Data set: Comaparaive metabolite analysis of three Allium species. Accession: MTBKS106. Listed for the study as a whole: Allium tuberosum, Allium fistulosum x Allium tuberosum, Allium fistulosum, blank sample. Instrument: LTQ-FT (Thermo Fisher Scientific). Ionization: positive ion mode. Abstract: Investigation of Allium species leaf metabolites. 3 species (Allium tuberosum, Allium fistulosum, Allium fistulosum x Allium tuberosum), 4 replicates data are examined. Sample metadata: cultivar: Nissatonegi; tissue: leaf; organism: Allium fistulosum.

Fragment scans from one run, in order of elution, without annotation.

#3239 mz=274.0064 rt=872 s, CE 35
• [255.7105,100]
• [232.8313,91]
• [175.1316,49]
• [245.8868,49]
• [186.2189,45]
• [230.0794,45]
• [231.0432,43]
• [253.2440,42]
• [258.2090,39]
• [231.9874,30]
• [264.8064,29]
• [251.7640,28]
• [228.9794,26]
• [228.0896,25]
• [247.0139,22]
• [203.1933,22]
• [257.1969,22]
• [223.2064,20]
• [209.9796,19]
• [201.2447,18]
• [190.9484,17]
• [212.1101,15]
• [156.8167,11]
• [174.1017,11]
• [250.9172,11]
• [149.1926,10]
• [244.1340,10]
• [242.1399,10]

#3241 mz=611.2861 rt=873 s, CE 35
• [398.2746,100]
• [449.2227,97]
• [397.2638,47]
• [448.2038,42]
• [578.2557,34]
• [450.2166,21]
• [437.1814,16]
• [399.2581,16]
• [366.2736,13]
• [195.0707,11]
• [579.3552,11]
• [196.1541,8]
• [369.3063,7]
• [236.1568,7]
• [368.3876,6]
• [367.3330,5]
• [365.2532,5]
• [436.1751,4]
• [593.2870,4]
• [237.1886,4]
• [592.2536,3]
• [435.2428,3]
• [337.3181,2]

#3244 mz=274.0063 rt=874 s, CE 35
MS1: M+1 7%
• [256.1464,100]
• [255.2505,69]
• [246.1116,68]
• [230.2199,59]
• [227.9982,55]
• [232.9944,41]
• [264.8011,33]
• [247.9793,29]
• [232.0386,27]
• [231.2813,25]
• [184.1063,22]
• [259.0210,22]
• [234.0193,20]
• [257.0410,20]
• [229.2591,18]
• [250.8306,17]
• [185.1971,16]
• [210.0440,14]
• [176.9350,13]
• [163.0921,13]
• [149.1824,11]
• [159.0186,10]
• [243.7289,10]
• [180.0144,10]
• [217.1541,10]
• [152.0661,9]
• [153.0115,8]
• [146.1558,8]

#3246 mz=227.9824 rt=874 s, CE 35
• [186.8842,100]
• [210.0979,29]
• [181.8651,12]
• [209.2552,12]
• [204.9983,9]
• [216.0357,9]
• [191.2296,6]
• [206.9458,5]
• [197.2183,5]
• [130.0070,5]
• [155.9948,4]
• [166.0435,4]
• [165.1282,4]
• [211.2089,4]
• [193.1987,4]
• [185.1906,4]
• [199.9803,4]
• [218.8937,3]
• [195.1036,3]
• [198.0784,3]

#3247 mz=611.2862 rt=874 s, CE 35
• [398.2899,100]
• [449.2158,95]
• [448.2020,46]
• [397.2558,38]
• [578.3118,31]
• [450.1873,19]
• [399.2905,15]
• [195.1209,13]
• [366.2461,13]
• [437.1467,13]
• [579.2293,9]
• [369.2276,9]
• [436.1625,9]
• [365.1481,7]
• [196.2240,6]
• [368.2262,6]
• [236.2532,6]
• [237.2726,4]
• [593.2766,3]
• [592.2894,3]
• [577.5944,3]
• [438.1287,2]
• [224.1754,2]
• [435.1800,2]
• [367.2135,2]
• [337.1844,2]

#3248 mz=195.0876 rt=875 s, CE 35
• [138.0790,100]
• [177.0779,6]
• [133.1012,4]
• [154.0241,2]

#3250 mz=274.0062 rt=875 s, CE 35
• [255.9393,100]
• [246.1211,81]
• [232.8038,68]
• [228.0509,48]
• [218.1154,28]
• [187.1322,27]
• [230.2163,26]
• [222.0914,26]
• [231.9234,24]
• [233.8354,22]
• [189.0869,20]
• [175.1994,19]
• [247.9432,18]
• [230.8892,15]
• [245.1232,15]
• [257.1888,14]
• [247.0472,13]
• [226.2122,11]
• [259.0338,10]
• [249.2533,10]
• [201.2365,10]
• [265.0974,8]
• [176.8908,8]
• [144.9744,7]
• [214.1303,7]
• [176.1073,6]
• [153.0460,6]
• [166.9299,6]

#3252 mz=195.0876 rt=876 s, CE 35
• [138.1118,100]
• [133.0732,6]
• [177.1845,5]
• [89.1257,4]
• [153.9749,3]

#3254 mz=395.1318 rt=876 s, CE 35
• [266.0866,100]
• [265.1221,55]
• [248.9571,11]
• [248.0632,11]
• [320.1997,6]
• [230.9966,6]
• [230.0395,4]
• [162.1254,3]
• [247.2420,3]
• [377.2792,3]
• [163.1278,2]

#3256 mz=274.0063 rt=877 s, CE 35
• [255.2614,100]
• [256.1018,87]
• [229.9830,73]
• [228.1101,67]
• [233.0220,67]
• [231.1543,56]
• [232.2088,44]
• [233.9735,34]
• [246.2335,34]
• [253.0502,25]
• [210.0411,25]
• [248.1593,25]
• [247.0312,23]
• [259.1288,21]
• [186.1857,17]
• [264.8496,16]
• [203.1190,16]
• [258.3007,15]
• [187.1438,15]
• [260.1529,13]
• [189.2372,13]
• [206.9056,12]
• [202.0240,12]
• [252.1852,12]
• [201.1286,11]
• [217.9815,11]
• [199.1870,11]
• [196.9321,10]

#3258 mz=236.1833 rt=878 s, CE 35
• [166.0805,100]
• [151.1012,8]
• [221.1113,4]

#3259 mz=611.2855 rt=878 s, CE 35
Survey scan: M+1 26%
• [449.1904,100]
• [398.2335,97]
• [448.2181,44]
• [397.2535,43]
• [578.2527,34]
• [450.2504,16]
• [399.3041,15]
• [437.1637,13]
• [195.1187,12]
• [366.2136,11]
• [369.2635,10]
• [579.2988,9]
• [236.1818,6]
• [196.1715,6]
• [436.2413,6]
• [365.1966,5]
• [368.2499,4]
• [367.2372,4]
• [593.1953,4]
• [237.2585,4]
• [592.2395,3]
• [435.4199,3]
• [438.2147,2]
• [174.1777,2]

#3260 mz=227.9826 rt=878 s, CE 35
• [186.9884,100]
• [210.0756,16]
• [182.0244,8]
• [209.2361,6]
• [204.9702,5]
• [166.0461,5]
• [200.0065,4]
• [212.1265,3]
• [116.1405,2]

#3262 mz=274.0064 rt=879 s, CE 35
• [255.2819,100]
• [246.0667,65]
• [230.0045,43]
• [256.1722,38]
• [232.9489,38]
• [210.1638,28]
• [217.2573,22]
• [228.1235,20]
• [245.1075,18]
• [231.0792,17]
• [201.2278,15]
• [202.0075,15]
• [271.8516,15]
• [251.9365,10]
• [189.1258,10]
• [191.1939,10]
• [243.8795,10]
• [233.9326,9]
• [250.1424,9]
• [231.9905,8]
• [242.0285,7]
• [264.9387,6]
• [212.1117,5]
• [135.1093,5]
• [161.0652,5]
• [195.1044,5]
• [251.1865,5]
• [207.0549,5]

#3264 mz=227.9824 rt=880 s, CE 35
• [187.0185,100]
• [210.0785,30]
• [166.0127,13]
• [209.1229,12]
• [183.9519,12]
• [200.0774,10]
• [88.1036,10]
• [182.1203,9]
• [204.9748,9]
• [195.0344,5]
• [168.2142,5]
• [156.0150,4]
• [206.8330,4]
• [172.0170,3]
• [132.9966,3]
• [193.2009,3]
• [210.9886,3]
• [111.9637,2]

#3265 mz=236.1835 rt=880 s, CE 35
• [166.0991,100]
• [86.1116,67]
• [151.0743,9]
• [221.1424,2]

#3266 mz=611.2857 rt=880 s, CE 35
• [449.2411,100]
• [398.2783,89]
• [397.2785,46]
• [448.1785,44]
• [578.1835,30]
• [450.3246,22]
• [399.2988,22]
• [366.2220,13]
• [437.2082,11]
• [195.1075,10]
• [369.3163,10]
• [579.3005,8]
• [436.3000,7]
• [365.1677,6]
• [196.1806,5]
• [593.2762,5]
• [236.2333,4]
• [237.1615,4]
• [368.2386,4]
• [592.2990,4]
• [367.3104,3]
• [435.2349,3]
• [174.1930,2]
• [434.4180,2]
• [224.2810,2]
• [370.3209,2]

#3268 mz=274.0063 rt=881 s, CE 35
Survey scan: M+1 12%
• [256.0916,100]
• [232.9668,62]
• [246.2322,59]
• [149.1381,28]
• [247.1083,27]
• [259.0314,24]
• [255.2217,23]
• [227.9779,21]
• [202.0937,21]
• [200.9560,20]
• [216.9993,19]
• [204.2401,17]
• [230.1201,15]
• [233.9953,15]
• [244.8886,14]
• [217.9630,14]
• [182.0367,14]
• [229.1010,14]
• [203.1760,13]
• [126.0774,12]
• [257.1470,12]
• [247.9479,11]
• [163.0533,11]
• [127.1304,9]
• [230.8914,8]
• [176.9929,7]
• [185.9450,7]
• [172.0671,6]

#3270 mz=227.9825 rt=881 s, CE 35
• [187.0223,100]
• [210.1936,3]
• [166.1883,2]
• [181.9688,2]

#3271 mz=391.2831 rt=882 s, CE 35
• [149.0466,100]
• [278.9104,30]
• [167.0463,25]
• [373.1195,22]
• [349.9145,4]
• [177.1982,4]
• [215.0626,3]

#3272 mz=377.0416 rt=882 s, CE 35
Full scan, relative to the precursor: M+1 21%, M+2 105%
• [308.9835,100]
• [308.1770,50]

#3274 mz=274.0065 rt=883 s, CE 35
• [256.0046,100]
• [255.2294,97]
• [230.2336,62]
• [233.0378,53]
• [203.1464,44]
• [227.9997,43]
• [246.0735,37]
• [163.1966,25]
• [202.0056,20]
• [250.8064,19]
• [244.2333,19]
• [188.2112,16]
• [259.1265,15]
• [175.0947,15]
• [265.3040,14]
• [208.0261,13]
• [189.1073,13]
• [218.2156,13]
• [248.0009,12]
• [200.7917,12]
• [206.1047,11]
• [246.8198,9]
• [271.8647,9]
• [257.1289,9]
• [148.9512,8]
• [231.1473,7]
• [186.8217,7]
• [254.2490,7]

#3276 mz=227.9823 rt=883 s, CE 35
• [187.0462,100]
• [209.9141,20]
• [182.0000,9]
• [166.1140,6]
• [193.1474,5]
• [205.0558,4]
• [219.7947,4]
• [211.1542,3]
• [200.1005,3]
• [155.8434,3]
• [199.1550,3]
• [116.0750,3]
• [184.0182,3]
• [212.0765,2]
• [180.0141,2]

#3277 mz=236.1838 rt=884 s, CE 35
• [166.1067,100]
• [151.1695,11]
• [221.2322,2]

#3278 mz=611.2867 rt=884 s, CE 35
• [449.2193,100]
• [398.2326,99]
• [397.2755,45]
• [448.2386,41]
• [578.2469,38]
• [450.2245,25]
• [399.2141,21]
• [195.0928,15]
• [437.1978,14]
• [366.2231,13]
• [369.1234,11]
• [579.3958,11]
• [236.1323,10]
• [436.2419,8]
• [365.2138,7]
• [368.2052,6]
• [196.1633,6]
• [435.3713,5]
• [593.2623,5]
• [367.1187,4]
• [438.3377,4]
• [237.2154,4]
• [349.3005,3]
• [370.1356,2]
• [592.3550,2]

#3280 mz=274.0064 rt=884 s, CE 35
• [228.1080,100]
• [256.2520,99]
• [232.8849,65]
• [149.1763,47]
• [230.0735,44]
• [246.1494,41]
• [230.9928,37]
• [271.8916,29]
• [217.0035,26]
• [212.0805,24]
• [267.8273,19]
• [163.1740,18]
• [250.7950,15]
• [199.0836,14]
• [260.0898,14]
• [257.9316,13]
• [188.9510,13]
• [233.9630,12]
• [232.2057,12]
• [202.1312,12]
• [218.1323,11]
• [203.2196,11]
• [210.8697,11]
• [249.9344,10]
• [214.1944,10]
• [258.9015,9]
• [216.0588,8]
• [204.1427,7]

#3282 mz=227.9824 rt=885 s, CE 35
• [187.0249,100]
• [210.1243,26]
• [182.0465,11]
• [209.0799,8]
• [204.9099,6]
• [199.9888,6]
• [166.0620,5]
• [184.0959,4]
• [185.0602,4]
• [172.1720,3]
• [212.0847,3]
• [201.2122,2]
• [182.8973,2]
• [218.2651,2]

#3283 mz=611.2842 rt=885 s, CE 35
• [398.2618,100]
• [449.1949,92]
• [397.2270,41]
• [448.1637,40]
• [578.2309,27]
• [399.2790,20]
• [450.2416,17]
• [195.1482,14]
• [366.2618,12]
• [369.2926,9]
• [437.1719,9]
• [579.2441,8]
• [436.3022,8]
• [236.1773,7]
• [196.1529,6]
• [368.2018,6]
• [365.2643,6]
• [593.2941,4]
• [237.2325,4]
• [577.5118,4]
• [367.1996,4]
• [438.1699,3]
• [370.2316,3]
• [174.1966,3]
• [592.2309,3]
• [435.2663,3]
• [224.1731,2]
• [414.3677,2]

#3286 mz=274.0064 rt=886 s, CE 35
• [255.8594,100]
• [233.0205,40]
• [246.1004,38]
• [230.0533,21]
• [231.1674,20]
• [265.0549,14]
• [242.0543,14]
• [257.0968,14]
• [265.8018,11]
• [247.8503,11]
• [182.0960,11]
• [232.1561,10]
• [137.0443,10]
• [262.8998,9]
• [261.9254,8]
• [251.9755,8]
• [202.1055,7]
• [259.0549,6]
• [199.8137,6]
• [250.9435,6]
• [244.0795,5]
• [218.2629,5]
• [150.0079,5]
• [236.8091,5]
• [201.1760,5]
• [192.2260,5]
• [208.0818,4]
• [148.0596,4]

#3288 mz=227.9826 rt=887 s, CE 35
• [186.9775,100]
• [210.0664,29]
• [182.0374,14]
• [209.1596,12]
• [166.1288,12]
• [204.9937,12]
• [165.1019,10]
• [199.9601,8]
• [155.9859,7]
• [211.0495,7]
• [212.1855,6]
• [219.1952,6]
• [185.2093,6]
• [184.0667,5]
• [192.1762,5]
• [199.1163,5]
• [133.1580,5]
• [183.0794,5]
• [180.8913,4]
• [122.0850,4]
• [130.0677,3]
• [207.9890,3]
• [193.2161,3]
• [121.1245,3]
• [171.1124,3]
• [175.2031,3]
• [133.9971,3]
• [198.0494,2]

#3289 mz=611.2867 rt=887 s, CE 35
• [449.2355,100]
• [398.2729,96]
• [448.2507,42]
• [397.2394,42]
• [578.2072,33]
• [450.2238,19]
• [195.0802,15]
• [399.2593,14]
• [437.1860,13]
• [366.3364,10]
• [369.2036,10]
• [579.2697,8]
• [365.3422,7]
• [236.1347,7]
• [368.1953,6]
• [436.1644,6]
• [196.0681,5]
• [593.2759,4]
• [237.2425,3]
• [367.2335,3]
• [592.3372,3]
• [224.2779,3]
• [438.2360,3]
• [435.1277,2]
• [405.1411,2]

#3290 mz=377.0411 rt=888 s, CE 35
• [308.9610,100]
• [307.9798,33]

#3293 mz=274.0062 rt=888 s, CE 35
• [255.8761,100]
• [230.1198,65]
• [232.9299,60]
• [255.1960,50]
• [217.1523,34]
• [257.0151,30]
• [227.9263,29]
• [203.1150,26]
• [163.1554,23]
• [259.1653,21]
• [264.7935,21]
• [188.9915,20]
• [250.7194,20]
• [185.1710,19]
• [201.1594,17]
• [230.9915,13]
• [146.9724,13]
• [132.0197,12]
• [258.1424,12]
• [210.1965,12]
• [272.1945,11]
• [248.2410,11]
• [262.2645,11]
• [218.1895,10]
• [168.0644,10]
• [192.9207,10]
• [149.0604,10]
• [187.0058,9]

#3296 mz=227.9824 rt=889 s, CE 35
• [187.0327,100]
• [210.0681,13]
• [182.0002,11]
• [209.1414,7]
• [204.8139,6]
• [184.1969,4]
• [207.2236,3]
• [165.9455,3]
• [200.0877,2]
• [190.0977,2]

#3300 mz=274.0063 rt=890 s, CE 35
• [256.1537,100]
• [229.9305,76]
• [233.1048,40]
• [217.2275,39]
• [246.2948,30]
• [234.0002,30]
• [210.1451,25]
• [255.1832,23]
• [228.0159,22]
• [218.0449,22]
• [189.1926,21]
• [202.2205,20]
• [248.0257,19]
• [257.0681,18]
• [231.0178,18]
• [251.1776,18]
• [253.3034,17]
• [196.2401,17]
• [205.1777,15]
• [189.8044,12]
• [157.0848,11]
• [187.1210,11]
• [186.2377,10]
• [182.0588,9]
• [225.9029,9]
• [138.0734,8]
• [135.1488,8]
• [228.9984,7]

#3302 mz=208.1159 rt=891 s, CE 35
• [138.1749,100]
• [192.0308,93]
• [167.1089,59]
• [152.1878,53]
• [179.8513,36]
• [190.1431,28]
• [193.0040,28]
• [184.8293,23]
• [151.0354,22]
• [134.1715,17]
• [162.1596,17]
• [194.0822,15]
• [186.9785,13]
• [149.1707,10]
• [146.0621,9]
• [190.8562,9]
• [90.0819,7]
• [133.1324,7]
• [164.1638,6]
• [89.1000,6]
• [199.1748,6]
• [178.0875,5]
• [119.9875,5]
• [200.0593,4]
• [144.9948,4]
• [171.8459,4]
• [140.0610,2]
• [196.1498,2]

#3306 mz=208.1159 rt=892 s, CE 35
• [192.1099,100]
• [138.1694,89]
• [167.0094,46]
• [190.1804,42]
• [152.1903,37]
• [193.1433,23]
• [180.1649,23]
• [184.8244,22]
• [162.0292,22]
• [151.1560,13]
• [194.0553,11]
• [149.1206,11]
• [187.0033,11]
• [191.0263,9]
• [179.0567,8]
• [166.1756,8]
• [89.0275,8]
• [144.8954,7]
• [195.7799,7]
• [172.1592,4]
• [164.2094,3]
• [185.8282,3]
• [126.0146,3]
• [90.1149,3]
• [165.0588,2]

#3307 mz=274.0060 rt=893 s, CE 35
• [255.3018,100]
• [256.0836,71]
• [230.0245,63]
• [228.0710,58]
• [217.2187,50]
• [246.0215,40]
• [264.8016,32]
• [232.8927,25]
• [229.2320,24]
• [257.1334,20]
• [120.9099,19]
• [244.1971,18]
• [203.2234,17]
• [210.0380,16]
• [175.1859,14]
• [267.9555,12]
• [145.0403,12]
• [259.0605,11]
• [233.9708,11]
• [246.8860,11]
• [184.0875,11]
• [177.9762,9]
• [214.0384,9]
• [251.2182,9]
• [135.0920,9]
• [219.1890,8]
• [147.0905,7]
• [108.9970,7]

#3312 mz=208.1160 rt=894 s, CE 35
• [138.0961,100]
• [192.0001,81]
• [166.8930,75]
• [179.8534,61]
• [190.1144,45]
• [152.1550,45]
• [151.1972,23]
• [134.1290,19]
• [162.0955,17]
• [184.9012,16]
• [193.0291,15]
• [146.1170,15]
• [187.1846,15]
• [193.9796,14]
• [191.0730,13]
• [149.1496,10]
• [133.0783,9]
• [199.1267,9]
• [196.1333,8]
• [163.0775,7]
• [172.0352,6]
• [123.1408,5]
• [177.8825,5]
• [136.1127,5]
• [164.1600,4]
• [135.1214,3]
• [161.1666,3]
• [188.9931,3]

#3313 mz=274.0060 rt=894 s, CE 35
• [255.2525,100]
• [217.0582,97]
• [256.0786,78]
• [229.9599,72]
• [227.9492,45]
• [257.0366,44]
• [177.1140,26]
• [213.2062,21]
• [210.2151,21]
• [265.1972,19]
• [175.0288,17]
• [161.1926,15]
• [201.1263,13]
• [247.9479,12]
• [243.8027,12]
• [233.0622,12]
• [215.2189,10]
• [259.9701,9]
• [156.0716,8]
• [218.1657,8]
• [163.0567,8]
• [203.2387,7]
• [93.1004,7]
• [258.9821,7]
• [206.8195,6]
• [258.1216,5]
• [146.1522,5]
• [193.2327,5]

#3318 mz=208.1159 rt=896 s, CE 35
• [192.0799,100]
• [166.8649,99]
• [138.1848,95]
• [152.1358,92]
• [179.9540,56]
• [151.1575,32]
• [162.0605,30]
• [187.2008,22]
• [193.1415,19]
• [133.0698,19]
• [191.0640,18]
• [194.0602,14]
• [184.7888,11]
• [149.0825,11]
• [89.1124,11]
• [195.8114,7]
• [164.0322,7]
• [145.1426,7]
• [186.1071,7]
• [177.9926,6]
• [200.1789,5]
• [108.1096,3]
• [181.0332,3]
• [124.0518,3]
• [163.1097,3]
• [159.8516,3]
• [173.0251,3]
• [110.1471,3]

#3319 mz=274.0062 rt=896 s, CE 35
• [232.7707,100]
• [256.1924,90]
• [189.0445,80]
• [228.0559,77]
• [230.0911,73]
• [255.1158,53]
• [217.2430,49]
• [250.9948,47]
• [257.0382,36]
• [246.2063,35]
• [203.1984,28]
• [191.1663,26]
• [200.8695,25]
• [218.1701,25]
• [259.0253,25]
• [149.1577,23]
• [258.1013,23]
• [215.8604,22]
• [234.0002,21]
• [209.9276,20]
• [161.1691,18]
• [190.0790,16]
• [214.0363,16]
• [247.8573,15]
• [187.1577,15]
• [266.3244,15]
• [166.0777,14]
• [249.1111,14]

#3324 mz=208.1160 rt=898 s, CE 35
• [192.2022,100]
• [167.0484,76]
• [152.1747,47]
• [179.8813,45]
• [194.1954,23]
• [193.1095,19]
• [184.9460,16]
• [162.0726,16]
• [134.1193,14]
• [151.1013,13]
• [196.0290,12]
• [172.0942,10]
• [164.1347,7]
• [166.1562,6]
• [198.9584,5]
• [135.1192,5]
• [136.1797,4]
• [90.0251,4]
• [132.9639,4]
• [160.1565,4]
• [187.1195,3]
• [177.9673,3]
• [126.0929,3]
• [113.9693,3]

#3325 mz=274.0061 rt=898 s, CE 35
• [228.0610,100]
• [245.8946,94]
• [255.2269,94]
• [232.9205,92]
• [201.1549,87]
• [203.2191,60]
• [250.9474,49]
• [217.0175,46]
• [230.1761,42]
• [231.1544,38]
• [175.0573,37]
• [187.1768,31]
• [179.1867,30]
• [199.2238,30]
• [210.1945,29]
• [136.1318,29]
• [189.1866,27]
• [253.1985,26]
• [257.2524,25]
• [215.0854,23]
• [187.8519,23]
• [211.1358,22]
• [258.8484,20]
• [173.2068,19]
• [266.0613,19]
• [234.1440,18]
• [174.1090,17]
• [248.1588,16]

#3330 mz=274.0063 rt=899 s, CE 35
• [256.0508,100]
• [255.1001,81]
• [230.0552,57]
• [233.1194,50]
• [227.9485,49]
• [232.0474,35]
• [203.0594,32]
• [260.2598,32]
• [175.2156,28]
• [253.1064,27]
• [262.1620,24]
• [264.1679,21]
• [246.1010,20]
• [121.1539,18]
• [211.1165,18]
• [264.8960,18]
• [168.2087,15]
• [217.2395,15]
• [252.1686,15]
• [185.2235,15]
• [213.1905,14]
• [234.0392,14]
• [251.1233,14]
• [231.0117,13]
• [204.0817,12]
• [271.9949,11]
• [250.0292,10]
• [237.9555,10]

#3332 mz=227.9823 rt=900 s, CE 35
• [186.9920,100]
• [210.1460,52]
• [209.0993,44]
• [182.0539,21]
• [204.8593,11]
• [166.1224,6]
• [184.1058,5]
• [165.1247,4]
• [88.0100,4]
• [212.1747,3]
• [200.1606,3]
• [212.8930,2]
• [70.0746,2]
• [156.0793,2]

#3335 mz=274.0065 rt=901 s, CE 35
• [256.1543,100]
• [255.2271,81]
• [232.9521,79]
• [246.0266,64]
• [228.0629,54]
• [217.2280,44]
• [199.1390,28]
• [230.1443,25]
• [165.0924,24]
• [108.9644,23]
• [203.2531,22]
• [190.9568,16]
• [242.2255,16]
• [262.8404,15]
• [219.1425,13]
• [175.1407,13]
• [232.1799,11]
• [207.1032,11]
• [229.0274,11]
• [218.0720,10]
• [213.8192,10]
• [168.0961,9]
• [188.1390,9]
• [249.0378,9]
• [231.2920,7]
• [235.0973,7]
• [201.0784,7]
• [177.1367,6]

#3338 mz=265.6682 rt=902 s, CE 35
• [175.1230,100]
• [251.0603,15]
• [249.0861,5]

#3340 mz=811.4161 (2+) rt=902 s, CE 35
• [736.6452,100]
• [680.1451,47]
• [737.5121,22]
• [1164.6334,18]
• [788.1768,17]
• [722.6523,14]
• [680.9788,14]
• [1165.5396,9]
• [666.5126,8]
• [793.2848,8]
• [665.7280,7]
• [1065.4100,6]
• [801.7428,6]
• [1221.5293,5]
• [789.1867,5]
• [1066.4408,5]
• [1222.6138,5]
• [727.6757,4]
• [794.2003,4]
• [1166.6143,4]
• [994.4399,4]
• [723.4128,3]
• [308.2086,3]
• [995.4368,2]
• [728.4578,2]

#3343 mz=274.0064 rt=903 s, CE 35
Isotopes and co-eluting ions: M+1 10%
• [255.2185,100]
• [256.0860,70]
• [233.0100,64]
• [217.2332,48]
• [245.9162,47]
• [230.1297,41]
• [149.0698,34]
• [265.0760,30]
• [200.9829,27]
• [233.8849,26]
• [228.0678,26]
• [210.1519,19]
• [232.1913,17]
• [259.0640,14]
• [247.8856,14]
• [187.1026,13]
• [252.8284,13]
• [145.0558,12]
• [257.7777,12]
• [244.1640,10]
• [249.7605,10]
• [191.1443,10]
• [211.2511,10]
• [246.9624,10]
• [199.0776,9]
• [97.0272,9]
• [271.8167,8]
• [168.0726,7]

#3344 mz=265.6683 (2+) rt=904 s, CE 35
• [175.2271,100]
• [338.1209,42]
• [256.6443,19]
• [251.0762,17]
• [248.9949,5]
• [310.1830,5]
• [238.0361,3]
• [288.2863,3]
• [250.0354,2]
• [220.0940,2]
